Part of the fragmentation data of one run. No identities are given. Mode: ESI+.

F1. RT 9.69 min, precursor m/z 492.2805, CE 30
Peak m/z	Height
80.0774	911
106.8072	900
141.9444	862
142.5607	960
273.4269	999
276.4911	916
435.7307	940

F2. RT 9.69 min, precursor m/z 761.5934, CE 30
Peak m/z	Height
184.0736	497
318.7440	175
556.0082	210
571.5552	424
572.5554	999
671.1720	228

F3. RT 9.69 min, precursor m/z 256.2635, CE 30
Peak m/z	Height
53.7527	198
58.6200	225
61.6872	264
61.9398	223
137.0600	247
256.2639	999

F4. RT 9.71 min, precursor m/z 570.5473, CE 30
Peak m/z	Height
67.0544	744
69.0699	720
71.0855	602
81.0695	551
85.1014	656
89.0596	575
95.0855	999
109.1012	939
133.0851	457
135.1171	829
355.1169	407
365.6510	419

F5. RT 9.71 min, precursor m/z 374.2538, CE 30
Peak m/z	Height
98.5348	883
136.6567	858
145.5643	999
270.2748	969
275.3745	886

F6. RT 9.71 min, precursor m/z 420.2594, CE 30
Peak m/z	Height
113.0597	999
158.1279	856
282.9896	826
301.7481	999

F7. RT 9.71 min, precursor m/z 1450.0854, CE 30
Peak m/z	Height
184.0732	999
185.0766	75
706.5369	28
744.5555	21
745.5563	34

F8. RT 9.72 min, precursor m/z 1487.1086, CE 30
Peak m/z	Height
184.0732	999
744.5538	76

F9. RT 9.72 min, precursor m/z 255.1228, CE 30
Peak m/z	Height
55.4813	999
79.9820	899
83.8173	815

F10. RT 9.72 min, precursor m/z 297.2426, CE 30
Peak m/z	Height
71.9804	876
117.9542	999
208.3881	885
266.6675	828

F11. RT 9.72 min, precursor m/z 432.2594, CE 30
Peak m/z	Height
109.5787	946
272.9864	996
376.2747	999
405.4305	908

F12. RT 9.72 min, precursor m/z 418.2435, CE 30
Peak m/z	Height
51.3701	805
52.5449	840
57.0946	872
58.0537	900
83.6676	999

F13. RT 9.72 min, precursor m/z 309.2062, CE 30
Peak m/z	Height
68.7863	786
72.9494	866
90.4615	957
107.8851	859
233.9401	999

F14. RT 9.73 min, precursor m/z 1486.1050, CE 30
Peak m/z	Height
184.0732	999
289.1046	21
333.2311	20
744.5552	72
932.4292	32
976.6359	24
1300.7434	22

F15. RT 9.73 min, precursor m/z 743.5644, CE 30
Peak m/z	Height
86.0963	27
184.0734	999

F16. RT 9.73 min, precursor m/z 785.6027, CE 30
Peak m/z	Height
86.0963	34
125.0000	32
184.0733	999
185.0767	336
186.0777	193
187.0807	24
570.5443	47

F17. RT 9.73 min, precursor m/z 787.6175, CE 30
Peak m/z	Height
184.0728	654
185.0770	128
258.8944	85
570.5466	999
574.3412	96

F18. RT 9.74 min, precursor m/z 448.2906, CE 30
Peak m/z	Height
60.4567	792
86.5730	930
90.0114	815
152.5536	866
359.6090	999

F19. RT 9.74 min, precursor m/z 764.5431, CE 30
Peak m/z	Height
95.0852	118
121.1015	60
129.0558	63
184.0727	310
195.0027	999
195.0243	93
296.9827	70
424.2574	67
570.5496	115
623.5084	277
655.9427	64

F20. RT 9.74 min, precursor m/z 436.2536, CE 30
Peak m/z	Height
149.0235	999
185.9712	495
191.1662	411
243.8329	452
282.2718	462
291.2453	508
329.7672	457

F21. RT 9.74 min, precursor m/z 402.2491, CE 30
Peak m/z	Height
140.1126	999
165.2975	929
206.5026	935
313.4793	970

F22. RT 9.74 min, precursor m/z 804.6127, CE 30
Peak m/z	Height
86.0963	229
95.0855	33
146.9816	999
184.0731	322
185.0771	22
465.2407	49
599.5016	290
600.5041	31
621.4853	957
622.4858	120
745.4787	366
746.4833	25

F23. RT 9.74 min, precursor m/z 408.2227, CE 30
Peak m/z	Height
132.3584	996
145.2624	949
269.0282	999
335.6821	818
367.6327	969

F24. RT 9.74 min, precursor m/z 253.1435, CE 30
Peak m/z	Height
68.1084	999
175.1115	817
196.3029	895

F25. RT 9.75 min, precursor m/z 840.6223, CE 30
Peak m/z	Height
184.0731	999
782.5679	41

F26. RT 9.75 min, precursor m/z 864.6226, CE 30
Peak m/z	Height
184.0733	999
242.7595	36
578.3734	35
806.5594	45

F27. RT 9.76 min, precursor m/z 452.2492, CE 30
Peak m/z	Height
52.4222	751
90.1431	999
188.8729	870
357.2516	776
361.4549	702
443.8568	801

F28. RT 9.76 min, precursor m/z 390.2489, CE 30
Peak m/z	Height
74.0963	126
106.1696	142
131.4343	125
149.0225	999
189.2670	135
314.1194	145

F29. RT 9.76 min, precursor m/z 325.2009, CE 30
Peak m/z	Height
56.8284	824
63.1854	835
66.3802	757
67.8131	809
76.8632	912
109.1001	930
121.1003	999
283.0132	819

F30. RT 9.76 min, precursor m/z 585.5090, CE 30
Peak m/z	Height
108.8912	664
109.1006	999
434.3015	878

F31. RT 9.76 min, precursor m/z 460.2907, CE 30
Peak m/z	Height
58.3186	701
73.5967	647
74.2832	756
153.6777	804
159.0649	979
233.7896	634
383.3138	999

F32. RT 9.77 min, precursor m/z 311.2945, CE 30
Peak m/z	Height
87.3592	977
101.6108	958
107.2557	931
128.3769	961
148.2933	999
183.2987	814
200.1592	835

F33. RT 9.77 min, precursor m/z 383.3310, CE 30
Peak m/z	Height
53.7498	215
66.6540	243
78.1968	215
83.1681	199
90.5460	239
97.2609	275
104.2347	210
135.6704	213
161.5164	207
224.8547	204
383.3311	999

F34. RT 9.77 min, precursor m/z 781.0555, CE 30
Peak m/z	Height
86.0964	29
184.0732	999
185.0766	27

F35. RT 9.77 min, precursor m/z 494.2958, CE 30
Peak m/z	Height
59.8056	945
83.0779	824
403.0484	999

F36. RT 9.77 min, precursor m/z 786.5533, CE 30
Peak m/z	Height
86.0963	49
125.0000	37
146.9814	61
184.0732	999
185.0767	334
186.0778	301
187.0813	65
196.8792	26
212.7659	26
216.2573	25
570.5500	48
571.5511	47
622.5071	29

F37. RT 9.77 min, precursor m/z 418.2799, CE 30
Peak m/z	Height
88.1121	999
100.0442	726
286.0447	775
365.2791	878

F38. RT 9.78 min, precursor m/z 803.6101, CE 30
Peak m/z	Height
86.0965	219
95.0856	33
146.9817	828
184.0732	999
185.0778	117
238.1540	35
599.5044	242
621.4843	859
745.4721	331

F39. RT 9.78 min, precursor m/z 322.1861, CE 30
Peak m/z	Height
94.8974	999
128.1527	903
139.4055	979
246.4329	879

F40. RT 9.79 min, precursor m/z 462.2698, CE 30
Peak m/z	Height
52.9842	695
76.9792	704
88.1120	999
276.7835	701
280.8923	694

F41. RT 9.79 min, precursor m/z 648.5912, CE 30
Peak m/z	Height
79.8640	984
92.1180	999
95.6739	881
123.1176	952
155.5071	843
594.9343	818

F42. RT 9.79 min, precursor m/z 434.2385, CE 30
Peak m/z	Height
84.0261	908
88.1116	854
93.1230	916
187.8047	999
311.7350	964

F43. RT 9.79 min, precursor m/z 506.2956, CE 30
Peak m/z	Height
59.0861	432
88.1118	999
238.7451	510
384.3487	445
502.1965	442

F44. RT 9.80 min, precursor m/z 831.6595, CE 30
Peak m/z	Height
184.0734	999

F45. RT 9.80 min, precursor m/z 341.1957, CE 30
Peak m/z	Height
50.5813	999
98.1070	995
125.2347	979
150.7401	777
225.6223	928
284.2962	793

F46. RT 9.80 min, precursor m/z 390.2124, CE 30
Peak m/z	Height
50.3334	142
64.2793	122
73.2108	153
88.1123	177
145.5352	135
149.0233	999
167.0354	147
213.7040	135
328.4621	144

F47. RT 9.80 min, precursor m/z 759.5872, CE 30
Peak m/z	Height
184.0730	550
185.0767	210
186.0780	141
272.3020	58
487.9017	64
570.5472	999
743.6166	66

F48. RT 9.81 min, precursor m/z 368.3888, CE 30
Peak m/z	Height
51.2867	181
73.7499	188
84.1691	200
213.0686	219
368.3841	999

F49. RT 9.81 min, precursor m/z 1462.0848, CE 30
Peak m/z	Height
184.0731	999
718.5426	66
744.5544	51
1367.9446	30

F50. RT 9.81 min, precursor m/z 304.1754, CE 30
Peak m/z	Height
54.7427	825
94.1387	823
97.3088	813
146.7527	842
196.3590	999
236.6758	932
248.4142	993

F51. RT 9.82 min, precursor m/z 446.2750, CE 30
Peak m/z	Height
88.1118	999
114.1174	536
189.0900	530
238.8117	607
368.1520	581

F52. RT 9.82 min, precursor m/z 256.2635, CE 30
Peak m/z	Height
63.5073	229
111.0440	285
199.9157	210
233.7223	212
256.2642	999

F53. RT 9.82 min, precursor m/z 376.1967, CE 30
Peak m/z	Height
88.1120	852
97.0649	999
113.0597	997
371.4345	834

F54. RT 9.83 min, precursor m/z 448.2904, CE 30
Peak m/z	Height
50.0397	433
66.8928	559
88.1119	999
139.2869	454

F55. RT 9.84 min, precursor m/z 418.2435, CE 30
Peak m/z	Height
80.0979	895
88.1119	999
99.0441	962
181.9095	733

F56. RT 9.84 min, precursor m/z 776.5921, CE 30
Peak m/z	Height
182.0955	45
184.0731	999
664.8803	57
718.5435	66

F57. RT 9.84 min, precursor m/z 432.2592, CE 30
Peak m/z	Height
66.6577	524
71.8503	451
85.4921	517
88.1118	999
117.0743	468
161.0096	555

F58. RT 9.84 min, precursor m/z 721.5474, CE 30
Peak m/z	Height
142.9716	26
184.0732	999
185.0764	329
186.0777	268
187.0821	38
238.9231	31
341.3322	34
667.0320	33

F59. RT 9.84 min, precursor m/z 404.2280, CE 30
Peak m/z	Height
61.1368	536
66.9941	516
88.1118	999
119.8932	474
160.2541	516
218.3268	543

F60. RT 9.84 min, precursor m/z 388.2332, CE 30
Peak m/z	Height
57.4911	482
88.1119	999
154.6952	440
211.5979	478
234.3460	409
234.7290	399
314.5029	459

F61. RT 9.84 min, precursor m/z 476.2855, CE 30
Peak m/z	Height
53.6861	850
88.1118	999
132.3164	933
187.2674	776
209.2476	871

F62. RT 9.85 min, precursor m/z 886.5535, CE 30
Peak m/z	Height
137.9297	392
146.9820	559
184.0743	836
271.2348	352
411.9265	335
431.1212	323
507.0496	355
520.7441	334
603.2073	302
621.4829	999
745.4801	625
804.5482	657

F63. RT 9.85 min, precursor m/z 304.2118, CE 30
Peak m/z	Height
55.5904	826
59.0301	999
94.8714	855
125.2140	790
137.2384	903
144.6500	904

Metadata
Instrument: Thermo Orbitrap ID-X Tribrid
Study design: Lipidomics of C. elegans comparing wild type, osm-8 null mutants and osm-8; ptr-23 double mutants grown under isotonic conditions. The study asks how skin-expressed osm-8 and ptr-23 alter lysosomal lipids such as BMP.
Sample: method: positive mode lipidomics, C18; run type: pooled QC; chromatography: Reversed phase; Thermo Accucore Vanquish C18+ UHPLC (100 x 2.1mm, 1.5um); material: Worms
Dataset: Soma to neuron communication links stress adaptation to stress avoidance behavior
